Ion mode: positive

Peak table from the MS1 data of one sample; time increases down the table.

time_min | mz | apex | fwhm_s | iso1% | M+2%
17.38 | 632.566 | 6.8e1 | 5 | - | -
17.38 | 534.478 | 3.2e1 | 3 | - | -
17.38 | 690.643 | 2.8e1 | 10 | - | -
17.38 | 359.218 | 1.7e1 | 4 | - | -
17.39 | 492.420 | 2.3e1 | 3 | - | -
17.39 | 518.430 | 2.0e1 | 5 | - | -
17.39 | 959.478 | 3.4e1 | 6 | 69 | -
17.39 | 215.123 | 3.2e1 | 13 | - | -
17.39 | 692.668 | 2.7e1 | 6 | - | -
17.39 | 422.319 | 2.6e1 | 9 | - | -
17.39 | 103.965 | 1.9e1 | 3 | - | -
17.40 | 590.529 | 5.8e1 | 6 | - | -
17.40 | 554.530 | 5.6e1 | 17 | - | -
17.40 | 273.163 | 5.1e1 | 5 | - | -
17.40 | 660.594 | 5.0e1 | 3 | - | -
17.40 | 548.484 | 4.6e1 | 16 | - | -
17.40 | 560.482 | 3.4e1 | 5 | - | -
17.40 | 674.603 | 3.2e1 | 5 | - | -
17.40 | 605.548 | 2.9e1 | 4 | - | -
17.40 | 626.525 | 1.9e1 | 4 | - | -
17.40 | 504.427 | 1.7e1 | 4 | - | -
17.40 | 542.544 | 1.6e1 | 5 | - | -
17.40 | 530.427 | 1.5e1 | 3 | - | -
17.41 | 564.503 | 6.8e1 | 6 | - | -
17.41 | 526.507 | 3.7e1 | 5 | - | -
17.41 | 567.538 | 2.5e1 | 5 | - | -
17.41 | 603.540 | 2.2e1 | 6 | - | -
17.42 | 618.549 | 6.3e1 | 4 | - | -
17.42 | 664.627 | 3.2e1 | 5 | - | -
17.42 | 649.599 | 2.8e1 | 3 | - | -
17.42 | 531.351 | 2.4e1 | 3 | - | -
17.42 | 589.505 | 2.3e1 | 5 | - | -
17.43 | 766.436 | 7.1e1 | 3 | - | -
17.43 | 1572.920 | 6.6e1 | 2 | - | -
17.43 | 564.518 | 6.0e1 | 7 | - | -
17.43 | 646.593 | 5.5e1 | 6 | - | -
17.43 | 765.390 | 4.5e1 | 3 | - | -
17.43 | 602.525 | 4.3e1 | 7 | - | -
17.43 | 649.613 | 2.9e1 | 6 | - | -
17.43 | 647.586 | 2.8e1 | 3 | - | -
17.43 | 611.583 | 2.6e1 | 9 | - | -
17.43 | 1421.719 | 1.8e1 | 4 | - | -
17.43 | 528.511 | 1.7e1 | 4 | - | -
17.43 | 677.625 | 1.6e1 | 5 | - | -
17.44 | 833.403 | 6.7e1 | 3 | - | -
17.44 | 538.498 | 6.5e1 | 8 | - | -
17.44 | 604.540 | 6.3e1 | 12 | - | -
17.44 | 581.545 | 3.6e1 | 17 | - | -
17.44 | 534.456 | 3.4e1 | 2 | - | -
17.44 | 824.499 | 2.5e1 | 4 | - | -
17.44 | 506.446 | 2.5e1 | 3 | - | -
17.44 | 512.500 | 2.3e1 | 4 | - | -
17.44 | 802.762 | 1.7e1 | 7 | - | -
17.44 | 827.345 | 1.7e1 | 5 | - | -
17.44 | 527.512 | 1.4e1 | 4 | - | -
17.45 | 622.587 | 7.5e1 | 13 | - | -
17.45 | 636.601 | 5.0e1 | 4 | 59 | -
17.45 | 562.503 | 4.5e1 | 4 | - | -
17.45 | 510.479 | 3.6e1 | 4 | - | -
17.45 | 591.533 | 3.3e1 | 7 | - | -
17.45 | 933.405 | 3.2e1 | 5 | - | -
17.45 | 675.608 | 2.2e1 | 13 | - | -
17.45 | 645.454 | 1.9e1 | 4 | - | -
17.45 | 103.959 | 1.7e1 | 4 | - | -
17.45 | 648.600 | 5.6e1 | 6 | - | -
17.45 | 562.492 | 4.5e1 | 4 | - | -
17.45 | 658.573 | 3.6e1 | 8 | - | -
17.45 | 146.981 | 3.3e1 | 5 | - | -
17.45 | 551.493 | 3.0e1 | 6 | - | -
17.46 | 552.509 | 6.6e1 | 13 | - | -
17.46 | 441.270 | 6.0e1 | 5 | - | -
17.46 | 508.443 | 3.0e1 | 6 | - | -
17.46 | 672.597 | 2.9e1 | 5 | - | -
17.46 | 961.515 | 2.0e1 | 4 | - | -
17.46 | 531.340 | 1.7e1 | 4 | - | -
17.46 | 542.526 | 1.7e1 | 6 | - | -
17.47 | 265.958 | 9.2e1 | 6 | - | -
17.47 | 524.474 | 4.7e1 | 6 | - | -
17.47 | 538.506 | 4.3e1 | 4 | - | -
17.47 | 630.554 | 4.2e1 | 17 | - | -
17.47 | 129.990 | 3.9e1 | 13 | - | -
17.47 | 339.331 | 2.3e1 | 6 | - | -
17.47 | 544.458 | 1.5e1 | 3 | - | -
17.47 | 715.153 | 1.5e1 | 5 | - | -
17.48 | 605.549 | 4.1e1 | 4 | - | -
17.48 | 486.244 | 2.8e1 | 4 | - | -
17.48 | 401.916 | 2.6e1 | 5 | - | -
17.48 | 415.197 | 1.7e1 | 4 | - | -
17.48 | 653.622 | 1.5e1 | 5 | - | -
17.49 | 606.554 | 7.7e1 | 25 | - | -
17.49 | 362.911 | 3.6e1 | 15 | - | -
17.49 | 553.504 | 2.5e1 | 5 | - | -
17.49 | 533.452 | 1.5e1 | 6 | - | -
17.49 | 197.975 | 1.5e1 | 4 | - | -
17.50 | 608.574 | 7.7e1 | 8 | - | -
17.50 | 662.609 | 4.8e1 | 11 | - | -
17.50 | 635.586 | 3.4e1 | 14 | - | -
17.50 | 959.507 | 3.0e1 | 7 | - | -
17.50 | 623.595 | 2.7e1 | 4 | - | -
17.50 | 541.524 | 2.5e1 | 11 | - | -
17.50 | 535.468 | 2.1e1 | 5 | - | -
17.50 | 102.100 | 1.8e1 | 7 | - | -
17.50 | 604.546 | 6.3e1 | 4 | - | -
17.50 | 522.467 | 3.6e1 | 6 | - | -
17.50 | 663.628 | 2.9e1 | 3 | - | -
17.50 | 399.282 | 2.5e1 | 6 | - | -
17.50 | 566.854 | 2.0e1 | 4 | - | -
17.50 | 659.586 | 1.8e1 | 6 | - | -
17.50 | 661.627 | 1.7e1 | 4 | - | -
17.51 | 430.892 | 4.7e1 | 5 | - | -
17.51 | 536.486 | 4.0e1 | 10 | - | -
17.51 | 664.617 | 3.5e1 | 5 | - | -
17.51 | 579.525 | 3.1e1 | 3 | - | -
17.51 | 591.521 | 3.0e1 | 7 | - | -
17.51 | 625.593 | 2.7e1 | 9 | - | -
17.51 | 677.647 | 2.3e1 | 4 | - | -
17.51 | 605.865 | 2.3e1 | 5 | - | -
17.51 | 493.427 | 1.6e1 | 3 | - | -
17.52 | 822.474 | 8.6e1 | 7 | - | -
17.52 | 618.557 | 7.1e1 | 10 | - | -
17.52 | 273.164 | 4.3e1 | 4 | - | -
17.52 | 534.478 | 3.3e1 | 4 | - | -
17.52 | 631.548 | 2.7e1 | 7 | - | -
17.52 | 628.535 | 2.7e1 | 10 | - | -
17.53 | 634.584 | 6.4e1 | 15 | - | -
17.53 | 564.513 | 6.1e1 | 7 | - | -
17.53 | 610.594 | 5.7e1 | 3 | - | -
17.53 | 616.532 | 4.1e1 | 3 | - | -
17.53 | 574.498 | 3.9e1 | 5 | - | -
17.53 | 526.499 | 3.7e1 | 5 | - | -
17.53 | 443.314 | 3.6e1 | 6 | - | -
17.53 | 621.582 | 3.2e1 | 7 | - | -
17.53 | 633.582 | 2.9e1 | 4 | - | -
17.54 | 658.582 | 3.1e1 | 6 | - | -
17.54 | 656.563 | 2.8e1 | 4 | - | -
17.54 | 511.462 | 1.9e1 | 5 | - | -
17.54 | 147.936 | 1.6e1 | 5 | - | -
17.55 | 648.603 | 5.2e1 | 8 | - | -
17.55 | 1022.565 | 4.4e1 | 5 | - | -
17.55 | 588.505 | 3.9e1 | 15 | - | -
17.55 | 496.450 | 2.7e1 | 5 | - | -
17.55 | 689.618 | 1.8e1 | 4 | - | -
17.56 | 552.517 | 6.3e1 | 13 | - | -
17.56 | 582.559 | 5.0e1 | 10 | - | -
17.56 | 678.646 | 2.3e1 | 4 | - | -
17.56 | 518.438 | 1.9e1 | 6 | - | -
17.56 | 590.523 | 6.5e1 | 28 | - | -
17.56 | 596.573 | 6.2e1 | 10 | - | -
17.56 | 604.537 | 5.8e1 | 14 | - | -
17.56 | 538.498 | 5.6e1 | 6 | - | -
17.56 | 540.511 | 5.3e1 | 7 | - | -
17.56 | 646.587 | 5.1e1 | 4 | - | -
17.56 | 610.577 | 4.4e1 | 4 | - | -
17.56 | 662.613 | 4.3e1 | 5 | - | -
17.56 | 614.524 | 4.0e1 | 7 | - | -
17.56 | 182.188 | 3.7e1 | 9 | - | -
17.56 | 623.578 | 3.4e1 | 4 | - | -
17.56 | 102.134 | 3.4e1 | 20 | - | -
17.56 | 677.619 | 2.0e1 | 7 | - | -
17.57 | 536.476 | 4.5e1 | 4 | - | -
17.58 | 602.523 | 4.1e1 | 4 | - | -
17.58 | 273.159 | 3.8e1 | 8 | - | -
17.58 | 532.445 | 2.6e1 | 8 | - | -
17.58 | 781.135 | 2.4e1 | 4 | - | -
17.58 | 506.439 | 1.9e1 | 3 | - | -
17.58 | 399.300 | 1.8e1 | 4 | - | -
17.59 | 486.226 | 3.3e1 | 8 | - | -
17.59 | 401.916 | 2.7e1 | 3 | - | -
17.59 | 637.598 | 2.5e1 | 4 | - | -
17.60 | 526.504 | 2.7e1 | 4 | - | -
17.60 | 494.450 | 2.1e1 | 3 | - | -
17.60 | 659.576 | 1.6e1 | 3 | - | -
17.61 | 576.510 | 5.7e1 | 12 | - | -
17.61 | 684.585 | 1.8e1 | 5 | - | -
17.61 | 686.599 | 1.8e1 | 4 | - | -
17.61 | 105.959 | 4.7e1 | 6 | - | -
17.61 | 666.764 | 4.1e1 | 5 | - | -
17.61 | 186.146 | 3.4e1 | 6 | - | -
17.61 | 442.274 | 1.7e1 | 5 | - | -
17.61 | 572.487 | 1.6e1 | 5 | - | -
17.62 | 129.993 | 4.4e1 | 16 | - | -
17.62 | 656.576 | 2.4e1 | 3 | - | -
17.63 | 581.556 | 2.7e1 | 4 | - | -
17.64 | 1022.592 | 3.4e1 | 4 | - | -
17.64 | 650.604 | 3.1e1 | 2 | - | -
17.64 | 574.507 | 2.8e1 | 6 | - | -
17.64 | 1113.652 | 2.4e1 | 4 | - | -
17.64 | 631.558 | 1.8e1 | 3 | - | -
17.65 | 734.739 | 4.7e1 | 11 | - | -
17.65 | 877.774 | 3.7e1 | 4 | - | -
17.65 | 602.528 | 3.7e1 | 5 | - | -
17.65 | 1221.642 | 3.6e1 | 7 | - | -
17.65 | 512.489 | 2.4e1 | 5 | - | -
17.65 | 1149.692 | 2.3e1 | 6 | - | -
17.65 | 647.566 | 1.6e1 | 4 | - | -
17.66 | 649.594 | 2.0e1 | 4 | - | -
17.67 | 741.820 | 5.7e1 | 5 | - | -
17.67 | 608.561 | 5.4e1 | 5 | - | -
17.67 | 592.537 | 5.4e1 | 5 | - | -
17.67 | 401.920 | 4.7e1 | 5 | - | -
17.67 | 870.716 | 4.5e1 | 6 | - | -
17.67 | 610.586 | 3.8e1 | 5 | - | -
17.67 | 1081.724 | 3.7e1 | 9 | - | -
17.67 | 326.867 | 2.9e1 | 3 | - | -
17.67 | 294.929 | 2.5e1 | 3 | - | -
17.67 | 841.746 | 2.2e1 | 7 | - | -
17.67 | 977.683 | 2.0e1 | 5 | - | -
17.67 | 974.739 | 8.7e1 | 7 | 27 | -
17.67 | 1110.700 | 6.1e1 | 10 | - | -
17.67 | 581.542 | 2.4e1 | 6 | - | -
17.67 | 1285.662 | 2.2e1 | 6 | - | -
17.67 | 1179.710 | 2.0e1 | 3 | - | -
17.68 | 622.580 | 5.5e1 | 7 | - | -
17.68 | 537.880 | 5.3e1 | 10 | - | -
17.68 | 938.682 | 3.8e1 | 8 | - | -
17.68 | 839.770 | 2.8e1 | 6 | - | -
17.68 | 1346.583 | 2.7e1 | 5 | - | -
17.68 | 1142.635 | 2.7e1 | 10 | - | -
17.68 | 597.593 | 2.1e1 | 2 | - | -
17.68 | 635.846 | 2.0e1 | 5 | - | -
17.68 | 551.493 | 1.8e1 | 7 | - | -
17.68 | 102.099 | 1.6e1 | 6 | - | -
17.69 | 469.898 | 8.0e1 | 13 | - | -
17.69 | 1013.768 | 3.7e1 | 6 | - | -
17.69 | 1314.646 | 3.7e1 | 4 | - | -
17.69 | 413.246 | 3.3e1 | 8 | - | -
17.69 | 215.121 | 2.2e1 | 8 | - | -
17.69 | 722.362 | 2.0e1 | 4 | - | -
17.69 | 1278.570 | 2.0e1 | 3 | - | -
17.69 | 542.517 | 1.6e1 | 3 | - | -
17.70 | 1042.708 | 8.0e1 | 8 | - | -
17.70 | 605.856 | 5.0e1 | 10 | - | -
17.70 | 877.785 | 4.8e1 | 8 | - | -
17.70 | 548.478 | 3.6e1 | 4 | - | -
17.70 | 593.544 | 3.3e1 | 7 | - | -
17.70 | 549.470 | 3.2e1 | 4 | - | -
17.70 | 510.465 | 2.8e1 | 6 | - | -
17.70 | 619.557 | 2.3e1 | 3 | - | -
17.70 | 907.742 | 2.0e1 | 3 | - | -
17.70 | 506.427 | 1.6e1 | 3 | - | -
17.70 | 670.592 | 1.5e1 | 4 | - | -
17.71 | 1042.721 | 6.6e1 | 10 | - | -
17.71 | 606.548 | 6.2e1 | 4 | - | -
17.71 | 809.801 | 6.1e1 | 10 | - | -
17.71 | 646.579 | 4.5e1 | 6 | - | -
17.71 | 1246.673 | 4.3e1 | 9 | 36 | -
17.71 | 734.749 | 3.8e1 | 8 | - | -
17.71 | 577.519 | 2.5e1 | 5 | - | -
17.71 | 499.878 | 1.7e1 | 6 | - | -
17.72 | 673.838 | 5.8e1 | 12 | - | -
17.72 | 636.589 | 4.5e1 | 4 | - | -
17.72 | 229.136 | 3.1e1 | 10 | - | -
17.72 | 486.233 | 3.2e1 | 12 | - | -
17.72 | 534.470 | 3.0e1 | 6 | - | -
17.72 | 656.562 | 2.3e1 | 5 | - | -
17.72 | 567.872 | 2.3e1 | 2 | - | -
17.72 | 1249.635 | 1.9e1 | 4 | - | -
17.73 | 634.584 | 5.6e1 | 4 | - | -
17.73 | 662.608 | 3.8e1 | 6 | - | -
17.73 | 630.542 | 3.7e1 | 3 | - | -
17.73 | 591.524 | 3.0e1 | 5 | - | -
17.74 | 650.615 | 4.5e1 | 7 | 48 | -
17.74 | 562.502 | 4.3e1 | 8 | - | -
17.74 | 540.512 | 3.5e1 | 4 | - | -
17.74 | 623.599 | 3.1e1 | 12 | - | -
17.74 | 593.534 | 2.7e1 | 4 | - | -
17.74 | 553.522 | 1.8e1 | 7 | - | -
17.75 | 592.543 | 6.1e1 | 6 | - | -
17.75 | 564.515 | 5.5e1 | 3 | 46 | -
17.75 | 401.916 | 4.5e1 | 5 | - | -
17.75 | 1006.656 | 3.3e1 | 4 | - | -
17.75 | 273.156 | 3.2e1 | 4 | - | -
17.75 | 666.777 | 2.8e1 | 5 | - | -
17.75 | 1278.625 | 2.7e1 | 4 | - | -
17.75 | 600.505 | 2.6e1 | 6 | - | -
17.75 | 688.624 | 2.6e1 | 4 | - | -
17.75 | 603.515 | 1.9e1 | 5 | - | -
17.75 | 532.445 | 1.8e1 | 6 | - | -
17.76 | 580.541 | 6.2e1 | 6 | - | -
17.76 | 620.571 | 6.2e1 | 6 | - | -
17.76 | 596.568 | 4.9e1 | 8 | - | -
17.76 | 644.570 | 3.9e1 | 6 | - | -
17.76 | 530.806 | 3.6e1 | 13 | - | -
17.76 | 446.865 | 2.3e1 | 2 | - | -
17.76 | 511.487 | 1.4e1 | 4 | - | -
17.77 | 582.563 | 5.0e1 | 7 | - | -
17.77 | 648.596 | 4.8e1 | 4 | - | -
17.77 | 595.554 | 3.0e1 | 4 | - | -
17.77 | 575.474 | 2.9e1 | 6 | - | -
17.77 | 506.444 | 2.4e1 | 4 | - | -
17.77 | 990.687 | 1.5e1 | 4 | - | -
17.78 | 566.530 | 6.2e1 | 5 | - | -
17.78 | 594.564 | 6.1e1 | 5 | - | -
17.78 | 538.495 | 5.3e1 | 7 | - | -
17.78 | 604.549 | 4.9e1 | 3 | - | -
17.78 | 618.548 | 4.9e1 | 11 | - | -
17.78 | 637.616 | 2.7e1 | 3 | - | -
17.78 | 551.489 | 2.4e1 | 3 | - | -
17.78 | 621.388 | 5.5e1 | 5 | - | -
17.78 | 582.551 | 4.4e1 | 11 | - | -
17.78 | 537.873 | 3.9e1 | 4 | - | -
17.78 | 415.199 | 1.7e1 | 4 | - | -
17.79 | 660.586 | 3.9e1 | 6 | - | -
17.82 | 190.980 | 6.7e1 | 2 | - | -
17.83 | 138.981 | 5.9e1 | 3 | - | -
17.83 | 117.965 | 5.5e1 | 2 | - | -
17.83 | 375.770 | 4.7e1 | 3 | - | -
17.83 | 102.038 | 4.4e1 | 2 | - | -
17.83 | 137.968 | 7.3e1 | 5 | - | -
17.83 | 178.992 | 6.8e1 | 3 | - | -
17.83 | 158.003 | 5.1e1 | 11 | - | -
17.84 | 112.971 | 4.5e1 | 4 | - | -
17.84 | 147.968 | 2.9e1 | 5 | - | -
17.84 | 554.667 | 1.5e1 | 4 | - | -
17.85 | 328.879 | 7.9e1 | 3 | - | -
17.85 | 130.011 | 2.7e1 | 8 | - | -
17.85 | 263.852 | 2.0e1 | 3 | - | -
17.86 | 259.876 | 5.9e1 | 4 | - | -
17.86 | 199.986 | 2.1e1 | 3 | - | -
17.86 | 217.860 | 1.5e1 | 5 | - | -
17.87 | 420.763 | 3.9e1 | 7 | - | -
17.87 | 354.808 | 3.6e1 | 3 | - | -
17.87 | 537.686 | 1.8e1 | 5 | - | -
17.88 | 239.885 | 6.8e1 | 6 | - | -
17.88 | 341.794 | 6.5e1 | 4 | - | -
17.89 | 254.908 | 8.4e1 | 4 | - | -
17.89 | 370.820 | 4.2e1 | 4 | - | -
17.89 | 133.933 | 3.7e1 | 3 | - | -
17.89 | 353.816 | 3.6e1 | 4 | - | -
17.89 | 114.976 | 3.2e1 | 4 | - | -
17.90 | 172.960 | 8.9e1 | 4 | 10 | 53
17.91 | 137.994 | 2.0e1 | 4 | - | -
17.91 | 146.976 | 1.7e1 | 3 | - | -
17.92 | 303.871 | 9.1e1 | 6 | - | -
17.92 | 149.956 | 4.1e1 | 11 | - | -
17.93 | 300.885 | 6.5e1 | 11 | - | -
17.93 | 156.971 | 4.6e1 | 5 | - | -
17.93 | 109.027 | 2.2e1 | 5 | - | -
17.93 | 102.017 | 2.1e1 | 8 | - | -
17.94 | 453.761 | 5.7e1 | 4 | - | -
17.94 | 112.968 | 5.5e1 | 4 | - | -
17.94 | 271.885 | 2.8e1 | 4 | - | -
17.94 | 328.890 | 2.1e1 | 6 | - | -
17.94 | 375.771 | 1.6e1 | 4 | - | -
17.94 | 171.994 | 6.9e1 | 17 | - | -
17.94 | 147.972 | 6.1e1 | 5 | - | -
17.94 | 259.879 | 5.9e1 | 4 | - | -
17.94 | 140.964 | 3.3e1 | 7 | - | -
17.94 | 361.786 | 1.7e1 | 7 | - | -
17.95 | 287.878 | 7.8e1 | 13 | - | -
17.95 | 159.969 | 6.0e1 | 28 | - | -
17.95 | 363.775 | 4.6e1 | 6 | - | -
17.95 | 260.867 | 3.5e1 | 3 | - | -
17.95 | 126.966 | 3.2e1 | 4 | - | -
17.96 | 169.978 | 7.0e1 | 13 | - | -
17.96 | 408.768 | 6.0e1 | 3 | - | -
17.96 | 110.524 | 4.0e1 | 15 | - | -
17.96 | 144.987 | 3.8e1 | 11 | - | -
17.96 | 199.988 | 3.0e1 | 4 | - | -
17.96 | 262.857 | 2.8e1 | 4 | - | -
17.96 | 301.883 | 2.6e1 | 5 | - | -
17.96 | 318.792 | 1.9e1 | 6 | - | -
17.97 | 246.859 | 7.0e1 | 5 | - | -
17.97 | 494.774 | 2.9e1 | 5 | - | -
17.97 | 263.854 | 2.8e1 | 4 | - | -
17.97 | 109.023 | 1.6e1 | 5 | - | -
17.98 | 102.020 | 2.3e1 | 4 | - | -
17.99 | 406.777 | 2.3e1 | 3 | - | -
17.99 | 100.513 | 1.7e1 | 10 | - | -
18.00 | 287.884 | 7.3e1 | 6 | - | -
18.00 | 142.966 | 6.2e1 | 12 | - | -
18.00 | 156.969 | 4.4e1 | 5 | - | -
18.00 | 276.889 | 2.4e1 | 7 | - | -
18.00 | 185.919 | 2.0e1 | 6 | - | -
18.00 | 408.764 | 5.1e1 | 8 | - | -
18.00 | 275.879 | 3.9e1 | 4 | - | -
18.00 | 109.027 | 1.8e1 | 5 | - | -
18.01 | 148.966 | 1.5e1 | 4 | - | -
18.02 | 310.833 | 3.2e1 | 3 | - | -
18.02 | 153.003 | 2.4e1 | 3 | - | -
18.03 | 234.945 | 8.0e1 | 11 | - | -
18.03 | 139.969 | 7.3e1 | 6 | - | -
18.03 | 350.856 | 2.5e1 | 4 | - | -
18.04 | 293.841 | 2.9e1 | 3 | - | -
18.04 | 131.975 | 2.4e1 | 8 | - | -
18.04 | 133.974 | 1.6e1 | 6 | - | -
18.04 | 295.855 | 1.5e1 | 5 | - | -
18.05 | 338.827 | 3.3e1 | 10 | - | -
18.05 | 223.910 | 2.0e1 | 5 | - | -
18.05 | 125.472 | 1.8e1 | 5 | - | -
18.06 | 414.722 | 4.4e1 | 10 | - | -
18.06 | 332.863 | 1.5e1 | 4 | - | -
18.07 | 310.840 | 4.6e1 | 9 | - | -
18.07 | 184.977 | 3.1e1 | 8 | - | -
18.07 | 410.748 | 2.6e1 | 7 | - | -
18.08 | 165.451 | 2.9e1 | 12 | - | -
18.09 | 112.019 | 2.3e1 | 10 | - | -
18.09 | 138.970 | 1.7e1 | 3 | - | -
18.10 | 453.762 | 2.5e1 | 4 | - | -
18.11 | 338.834 | 4.1e1 | 4 | - | -
